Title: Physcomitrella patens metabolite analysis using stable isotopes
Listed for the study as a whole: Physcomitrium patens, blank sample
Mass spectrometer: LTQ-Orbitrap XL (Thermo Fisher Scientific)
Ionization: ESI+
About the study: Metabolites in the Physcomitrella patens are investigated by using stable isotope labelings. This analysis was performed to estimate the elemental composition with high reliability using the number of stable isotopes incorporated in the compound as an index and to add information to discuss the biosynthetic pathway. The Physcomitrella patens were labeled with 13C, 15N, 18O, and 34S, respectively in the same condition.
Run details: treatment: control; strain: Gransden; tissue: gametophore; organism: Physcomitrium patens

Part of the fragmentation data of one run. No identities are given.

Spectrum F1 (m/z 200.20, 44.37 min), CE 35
data <- data.frame(peak_mz = c(71.02, 74.03, 88.01, 97.10, 100.12, 102.03, 103.08, 116.10, 130.10, 144.16),
  abundance = c(0.084, 0.145, 1.000, 0.047, 0.066, 0.818, 0.065, 0.333, 0.157, 0.076))

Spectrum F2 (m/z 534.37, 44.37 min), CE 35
data <- data.frame(peak_mz = c(263.18, 337.37, 339.38, 354.48, 355.19, 498.76, 499.39, 515.48, 516.39, 517.02),
  abundance = c(0.103, 0.182, 0.179, 0.133, 1.000, 0.059, 0.172, 0.086, 0.401, 0.260))

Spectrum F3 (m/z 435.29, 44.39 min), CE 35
data <- data.frame(peak_mz = c(197.13, 203.16, 209.25, 221.17, 285.29, 286.29, 343.23, 355.29, 399.29, 417.24),
  abundance = c(0.092, 0.092, 0.103, 0.280, 0.114, 0.323, 0.130, 0.138, 0.107, 1.000))

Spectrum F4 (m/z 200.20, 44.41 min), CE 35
data <- data.frame(peak_mz = c(70.98, 74.09, 88.07, 89.10, 100.07, 102.09, 116.14, 130.13, 144.14, 158.06),
  abundance = c(0.086, 0.137, 1.000, 0.054, 0.066, 0.805, 0.336, 0.097, 0.075, 0.048))

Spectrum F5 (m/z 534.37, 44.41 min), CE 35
data <- data.frame(peak_mz = c(263.23, 313.46, 337.31, 339.27, 355.04, 499.23, 515.86, 516.55, 517.59, 525.38),
  abundance = c(0.059, 0.051, 0.307, 0.407, 1.000, 0.321, 0.134, 0.779, 0.054, 0.103))

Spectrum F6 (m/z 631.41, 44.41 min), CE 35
data <- data.frame(peak_mz = c(221.17, 374.01, 422.95, 451.31, 469.03, 578.36, 595.55, 599.15, 612.83, 613.43),
  abundance = c(0.110, 0.073, 0.123, 0.214, 0.155, 0.172, 0.367, 0.353, 0.386, 1.000))

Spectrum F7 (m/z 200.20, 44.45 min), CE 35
data <- data.frame(peak_mz = c(71.10, 73.98, 85.04, 88.07, 102.05, 103.22, 116.13, 130.19, 144.24, 158.21),
  abundance = c(0.092, 0.151, 0.043, 1.000, 0.866, 0.042, 0.326, 0.138, 0.065, 0.042))

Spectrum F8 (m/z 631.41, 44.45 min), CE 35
data <- data.frame(peak_mz = c(374.23, 434.20, 451.34, 468.59, 469.52, 595.20, 598.71, 599.42, 612.75, 613.47),
  abundance = c(0.111, 0.091, 0.249, 0.113, 0.088, 0.254, 0.141, 0.197, 0.247, 1.000))

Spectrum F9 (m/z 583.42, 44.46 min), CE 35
data <- data.frame(peak_mz = c(221.12, 361.37, 377.29, 425.30, 443.38, 490.87, 491.49, 509.39, 547.29, 565.33),
  abundance = c(0.116, 0.085, 0.070, 0.102, 0.074, 0.094, 0.493, 0.114, 0.138, 1.000))

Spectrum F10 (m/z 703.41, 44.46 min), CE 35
data <- data.frame(peak_mz = c(399.14, 445.12, 468.13, 523.33, 540.79, 541.40, 649.75, 659.41, 667.43, 685.29),
  abundance = c(0.287, 0.165, 0.169, 0.461, 0.298, 0.672, 0.278, 1.000, 0.174, 0.695))

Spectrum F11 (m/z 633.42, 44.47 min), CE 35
data <- data.frame(peak_mz = c(221.21, 477.17, 513.43, 517.11, 523.34, 535.50, 553.27, 597.43, 599.88, 615.31),
  abundance = c(0.069, 0.055, 0.059, 0.054, 0.105, 0.061, 0.056, 0.221, 0.063, 1.000))

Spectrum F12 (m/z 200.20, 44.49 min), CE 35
data <- data.frame(peak_mz = c(71.09, 74.09, 88.03, 100.11, 102.04, 103.19, 116.10, 130.07, 144.11, 158.13),
  abundance = c(0.095, 0.121, 1.000, 0.058, 0.814, 0.053, 0.324, 0.110, 0.066, 0.054))

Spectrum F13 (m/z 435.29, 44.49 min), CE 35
data <- data.frame(peak_mz = c(209.19, 221.11, 227.13, 255.17, 285.16, 286.24, 343.16, 377.08, 379.30, 417.24),
  abundance = c(0.115, 0.222, 0.081, 0.103, 0.086, 0.314, 0.096, 0.073, 0.085, 1.000))

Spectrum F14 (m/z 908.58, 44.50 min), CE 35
data <- data.frame(peak_mz = c(473.35, 538.57, 721.76, 728.57, 808.61, 860.32, 864.21, 872.16, 889.50, 890.61),
  abundance = c(0.337, 0.343, 0.354, 0.452, 0.384, 0.480, 0.336, 0.758, 0.335, 1.000))

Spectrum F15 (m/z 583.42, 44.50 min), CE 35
data <- data.frame(peak_mz = c(221.09, 363.26, 365.38, 370.93, 376.99, 425.40, 491.54, 509.29, 547.37, 565.32),
  abundance = c(0.164, 0.066, 0.058, 0.063, 0.067, 0.090, 0.488, 0.096, 0.170, 1.000))

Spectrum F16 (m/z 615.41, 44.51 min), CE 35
data <- data.frame(peak_mz = c(209.30, 233.20, 249.08, 311.31, 377.16, 389.18, 509.32, 523.29, 579.21, 597.36),
  abundance = c(0.067, 0.071, 0.077, 0.061, 0.063, 0.084, 0.062, 0.141, 0.175, 1.000))

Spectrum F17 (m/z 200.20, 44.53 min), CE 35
data <- data.frame(peak_mz = c(71.08, 74.00, 88.03, 100.02, 102.10, 116.09, 130.16, 144.10),
  abundance = c(0.090, 0.131, 1.000, 0.051, 0.759, 0.327, 0.107, 0.069))

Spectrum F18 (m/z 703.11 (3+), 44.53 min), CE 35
data <- data.frame(peak_mz = c(399.31, 486.26, 541.08, 649.95, 659.44, 685.45, 811.41, 854.83, 855.46, 988.78),
  abundance = c(0.223, 0.185, 0.116, 0.143, 1.000, 0.110, 0.565, 0.646, 0.152, 0.342))

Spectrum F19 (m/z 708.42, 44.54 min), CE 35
data <- data.frame(peak_mz = c(355.21, 365.59, 395.29, 499.34, 538.69, 539.36, 556.69, 639.12, 689.50, 690.48),
  abundance = c(0.102, 0.061, 0.383, 0.078, 0.082, 1.000, 0.062, 0.518, 0.082, 0.088))

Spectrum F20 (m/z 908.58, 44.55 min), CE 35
data <- data.frame(peak_mz = c(609.30, 683.37, 752.61, 790.85, 823.40, 842.20, 855.39, 865.35, 889.91, 890.67),
  abundance = c(0.265, 0.288, 0.470, 0.236, 0.281, 0.382, 0.350, 0.321, 0.884, 1.000))

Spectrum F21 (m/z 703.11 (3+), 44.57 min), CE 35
data <- data.frame(peak_mz = c(399.28, 486.32, 541.30, 659.31, 659.94, 811.37, 812.08, 854.80, 855.45, 988.41),
  abundance = c(0.552, 0.468, 0.570, 1.000, 0.985, 0.581, 0.592, 0.841, 0.782, 0.527))

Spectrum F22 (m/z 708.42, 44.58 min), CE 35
data <- data.frame(peak_mz = c(355.33, 395.32, 499.18, 521.16, 539.19, 556.51, 638.65, 639.36, 663.30, 690.37),
  abundance = c(0.204, 0.504, 0.080, 0.065, 1.000, 0.062, 0.151, 0.404, 0.061, 0.061))

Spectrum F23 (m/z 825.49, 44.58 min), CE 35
data <- data.frame(peak_mz = c(509.17, 631.91, 663.50, 679.35, 710.65, 765.59, 775.67, 789.52, 807.38, 815.88),
  abundance = c(0.092, 0.111, 0.562, 0.094, 0.135, 0.096, 0.102, 0.189, 1.000, 0.194))

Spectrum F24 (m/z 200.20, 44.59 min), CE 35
data <- data.frame(peak_mz = c(88.02, 89.03, 102.01, 103.08, 116.05, 117.12, 145.21, 159.13, 173.26, 182.99),
  abundance = c(1.000, 0.637, 0.805, 0.570, 0.234, 0.230, 0.209, 0.360, 0.232, 0.401))

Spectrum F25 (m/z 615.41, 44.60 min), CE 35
data <- data.frame(peak_mz = c(221.16, 233.12, 311.28, 407.39, 523.44, 541.35, 555.55, 579.32, 597.31, 598.25),
  abundance = c(0.071, 0.056, 0.049, 0.055, 0.112, 0.068, 0.048, 0.189, 1.000, 0.058))

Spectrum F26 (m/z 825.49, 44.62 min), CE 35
data <- data.frame(peak_mz = c(483.30, 500.59, 501.26, 609.44, 627.45, 662.28, 663.30, 789.09, 806.34, 807.34),
  abundance = c(0.973, 0.696, 0.688, 0.677, 0.663, 0.727, 0.885, 0.629, 1.000, 0.643))

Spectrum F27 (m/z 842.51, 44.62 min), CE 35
data <- data.frame(peak_mz = c(245.14, 313.38, 483.49, 500.40, 501.02, 680.12, 684.59, 817.98, 823.78, 824.60),
  abundance = c(0.217, 0.231, 1.000, 0.307, 0.383, 0.158, 0.372, 0.133, 0.347, 0.446))

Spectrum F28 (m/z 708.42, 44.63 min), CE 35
data <- data.frame(peak_mz = c(229.10, 355.15, 395.25, 499.39, 539.25, 557.17, 621.02, 639.08, 689.35, 690.44),
  abundance = c(0.073, 0.455, 0.489, 0.172, 1.000, 0.142, 0.064, 0.693, 0.084, 0.138))

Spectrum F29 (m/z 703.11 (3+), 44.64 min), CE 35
data <- data.frame(peak_mz = c(399.34, 486.31, 541.16, 659.47, 685.32, 811.38, 854.73, 855.36, 988.39, 989.06),
  abundance = c(0.298, 0.328, 0.205, 1.000, 0.203, 0.970, 0.535, 0.654, 0.514, 0.167))

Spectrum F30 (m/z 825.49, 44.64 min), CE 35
data <- data.frame(peak_mz = c(611.82, 663.43, 664.60, 726.15, 736.07, 745.41, 772.18, 790.18, 807.69, 808.60),
  abundance = c(0.364, 0.591, 0.617, 0.349, 0.286, 0.491, 0.338, 0.487, 0.418, 1.000))

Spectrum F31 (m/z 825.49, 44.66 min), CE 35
data <- data.frame(peak_mz = c(465.25, 483.31, 500.75, 609.30, 645.19, 662.49, 663.34, 789.34, 806.22, 807.32),
  abundance = c(0.370, 1.000, 0.735, 0.353, 0.416, 0.654, 0.490, 0.329, 0.371, 0.757))

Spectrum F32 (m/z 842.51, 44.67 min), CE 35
data <- data.frame(peak_mz = c(313.26, 483.35, 500.04, 500.84, 662.28, 683.48, 684.37, 783.52, 806.38, 824.33),
  abundance = c(0.322, 1.000, 0.285, 0.694, 0.418, 0.334, 0.279, 0.284, 0.423, 0.806))

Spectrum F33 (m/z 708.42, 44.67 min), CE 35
data <- data.frame(peak_mz = c(229.26, 355.23, 371.20, 395.30, 499.23, 539.16, 638.34, 639.28, 689.68, 690.45),
  abundance = c(0.120, 1.000, 0.104, 0.379, 0.537, 0.939, 0.107, 0.601, 0.258, 0.119))

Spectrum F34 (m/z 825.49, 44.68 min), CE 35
data <- data.frame(peak_mz = c(467.09, 542.22, 615.32, 664.42, 716.81, 727.38, 743.80, 766.54, 781.96, 808.25),
  abundance = c(0.160, 0.196, 0.173, 0.172, 0.140, 0.247, 0.209, 0.198, 0.210, 1.000))

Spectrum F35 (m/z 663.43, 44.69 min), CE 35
data <- data.frame(peak_mz = c(269.23, 428.61, 497.88, 501.45, 551.27, 603.26, 607.14, 627.41, 631.37, 645.15),
  abundance = c(0.135, 0.097, 0.105, 0.794, 0.164, 0.114, 0.416, 0.382, 0.130, 1.000))

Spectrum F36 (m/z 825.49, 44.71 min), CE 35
data <- data.frame(peak_mz = c(483.45, 500.50, 501.16, 627.48, 661.50, 662.47, 663.44, 788.66, 806.48, 807.46),
  abundance = c(1.000, 0.424, 0.613, 0.356, 0.464, 0.458, 0.392, 0.370, 0.583, 0.794))

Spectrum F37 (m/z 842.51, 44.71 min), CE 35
data <- data.frame(peak_mz = c(313.33, 483.36, 500.79, 652.58, 662.29, 684.39, 757.52, 823.15, 824.39, 825.52),
  abundance = c(0.163, 0.515, 0.524, 0.138, 0.176, 0.340, 0.143, 0.184, 1.000, 0.185))

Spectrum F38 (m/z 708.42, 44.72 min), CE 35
data <- data.frame(peak_mz = c(229.13, 355.24, 371.27, 395.30, 499.20, 522.91, 539.23, 639.24, 689.54, 690.22),
  abundance = c(0.163, 1.000, 0.176, 0.208, 0.604, 0.101, 0.378, 0.354, 0.131, 0.182))

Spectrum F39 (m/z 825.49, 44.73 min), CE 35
data <- data.frame(peak_mz = c(397.94, 454.30, 628.60, 665.24, 667.46, 710.32, 767.23, 782.45, 807.86, 808.53),
  abundance = c(0.271, 0.294, 0.314, 0.467, 0.514, 0.383, 0.454, 0.263, 0.536, 1.000))

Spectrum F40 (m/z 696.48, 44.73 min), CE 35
data <- data.frame(peak_mz = c(440.43, 479.89, 480.55, 506.74, 524.38, 533.97, 615.15, 635.24, 652.32, 678.36),
  abundance = c(0.141, 0.131, 0.227, 0.191, 1.000, 0.247, 0.246, 0.129, 0.682, 0.902))

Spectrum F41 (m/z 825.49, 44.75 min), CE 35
data <- data.frame(peak_mz = c(465.29, 483.45, 500.74, 609.34, 626.99, 661.79, 662.76, 789.37, 805.83, 807.01),
  abundance = c(0.644, 0.889, 0.804, 0.502, 0.929, 0.421, 0.694, 0.372, 0.579, 1.000))

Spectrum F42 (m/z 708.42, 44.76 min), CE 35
data <- data.frame(peak_mz = c(229.06, 355.25, 371.27, 498.65, 499.30, 523.06, 539.15, 639.18, 655.23, 690.24),
  abundance = c(0.159, 1.000, 0.130, 0.146, 0.554, 0.146, 0.188, 0.341, 0.088, 0.185))

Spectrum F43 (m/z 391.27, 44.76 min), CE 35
data <- data.frame(peak_mz = c(149.04, 251.25, 263.14, 282.17, 295.26, 299.14, 335.15, 355.36, 363.31, 373.23),
  abundance = c(0.178, 0.120, 0.118, 0.151, 0.150, 0.117, 0.159, 0.110, 0.171, 1.000))

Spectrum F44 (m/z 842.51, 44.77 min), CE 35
data <- data.frame(peak_mz = c(313.43, 483.33, 500.72, 662.85, 680.50, 683.36, 806.78, 809.36, 823.96, 824.75),
  abundance = c(0.227, 0.425, 0.575, 0.233, 0.345, 0.227, 0.253, 0.246, 1.000, 0.205))

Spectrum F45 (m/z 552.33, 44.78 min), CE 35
data <- data.frame(peak_mz = c(411.32, 534.24),
  abundance = c(1.000, 0.625))

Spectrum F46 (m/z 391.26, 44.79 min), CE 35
data <- data.frame(peak_mz = c(149.02, 279.14, 282.22, 295.16, 299.28, 317.30, 335.25, 363.39, 373.28, 374.27),
  abundance = c(0.176, 0.161, 0.225, 0.202, 0.138, 0.140, 0.189, 0.141, 1.000, 0.168))

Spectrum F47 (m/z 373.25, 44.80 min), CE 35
data <- data.frame(peak_mz = c(251.21, 263.30, 275.27, 277.17, 289.26, 314.25, 317.19, 345.31, 355.29, 357.03),
  abundance = c(0.411, 0.413, 0.331, 0.563, 0.334, 0.576, 0.410, 0.387, 1.000, 0.730))

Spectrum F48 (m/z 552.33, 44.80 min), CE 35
data <- data.frame(peak_mz = c(411.36, 534.21),
  abundance = c(1.000, 0.649))

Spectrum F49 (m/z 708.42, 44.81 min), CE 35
data <- data.frame(peak_mz = c(229.22, 355.19, 494.99, 499.16, 508.12, 523.09, 539.26, 621.49, 639.00, 690.43),
  abundance = c(0.133, 1.000, 0.104, 0.605, 0.095, 0.107, 0.095, 0.099, 0.359, 0.227))

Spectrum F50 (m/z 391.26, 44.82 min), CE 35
data <- data.frame(peak_mz = c(209.17, 235.17, 282.20, 283.31, 335.22, 336.26, 363.30, 364.27, 373.25, 374.29),
  abundance = c(0.169, 0.157, 0.179, 0.164, 0.162, 0.176, 0.179, 0.179, 0.585, 1.000))

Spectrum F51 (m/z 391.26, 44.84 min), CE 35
data <- data.frame(peak_mz = c(209.20, 281.15, 282.25, 289.27, 295.36, 299.19, 335.14, 363.32, 373.25, 374.25),
  abundance = c(0.146, 0.129, 0.190, 0.126, 0.205, 0.145, 0.169, 0.141, 1.000, 0.174))

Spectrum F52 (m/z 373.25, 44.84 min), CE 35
data <- data.frame(peak_mz = c(251.16, 263.19, 265.24, 277.22, 289.20, 314.28, 317.33, 345.30, 355.30, 357.13),
  abundance = c(0.330, 0.480, 0.348, 0.417, 0.331, 0.330, 0.357, 0.515, 1.000, 0.553))

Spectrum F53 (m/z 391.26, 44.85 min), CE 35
data <- data.frame(peak_mz = c(209.20, 282.19, 283.29, 289.27, 295.29, 335.23, 336.27, 363.31, 373.32, 374.23),
  abundance = c(0.167, 0.231, 0.228, 0.159, 0.211, 0.234, 0.234, 0.234, 0.877, 1.000))

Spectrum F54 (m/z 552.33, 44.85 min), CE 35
data <- data.frame(peak_mz = c(411.29, 534.26),
  abundance = c(1.000, 0.561))

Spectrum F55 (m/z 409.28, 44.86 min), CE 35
data <- data.frame(peak_mz = c(167.19, 187.14, 201.19, 209.25, 233.18, 269.15, 287.33, 300.17, 373.19, 391.25),
  abundance = c(0.257, 0.076, 0.111, 0.088, 0.068, 0.076, 0.129, 0.361, 0.128, 1.000))

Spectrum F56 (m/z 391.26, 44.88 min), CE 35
data <- data.frame(peak_mz = c(149.08, 235.23, 263.28, 282.23, 295.28, 335.22, 355.23, 363.19, 373.28, 374.32),
  abundance = c(0.138, 0.133, 0.131, 0.192, 0.172, 0.163, 0.135, 0.159, 1.000, 0.147))

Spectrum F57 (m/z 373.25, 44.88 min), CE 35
data <- data.frame(peak_mz = c(251.14, 263.13, 265.28, 275.19, 277.30, 314.28, 317.26, 345.35, 355.31, 357.01),
  abundance = c(0.425, 0.441, 0.374, 0.324, 0.506, 0.438, 0.440, 0.471, 1.000, 0.604))

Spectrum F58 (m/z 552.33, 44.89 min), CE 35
data <- data.frame(peak_mz = c(411.32, 534.25),
  abundance = c(1.000, 0.598))

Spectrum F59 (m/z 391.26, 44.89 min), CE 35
data <- data.frame(peak_mz = c(209.22, 282.25, 283.27, 308.41, 335.26, 336.34, 356.29, 364.30, 373.28, 374.29),
  abundance = c(0.127, 0.144, 0.153, 0.126, 0.135, 0.165, 0.150, 0.196, 0.556, 1.000))

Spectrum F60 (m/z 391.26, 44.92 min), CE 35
data <- data.frame(peak_mz = c(149.10, 233.26, 251.17, 279.13, 282.23, 295.17, 335.32, 363.30, 373.26, 374.24),
  abundance = c(0.170, 0.123, 0.145, 0.139, 0.198, 0.180, 0.125, 0.151, 1.000, 0.175))
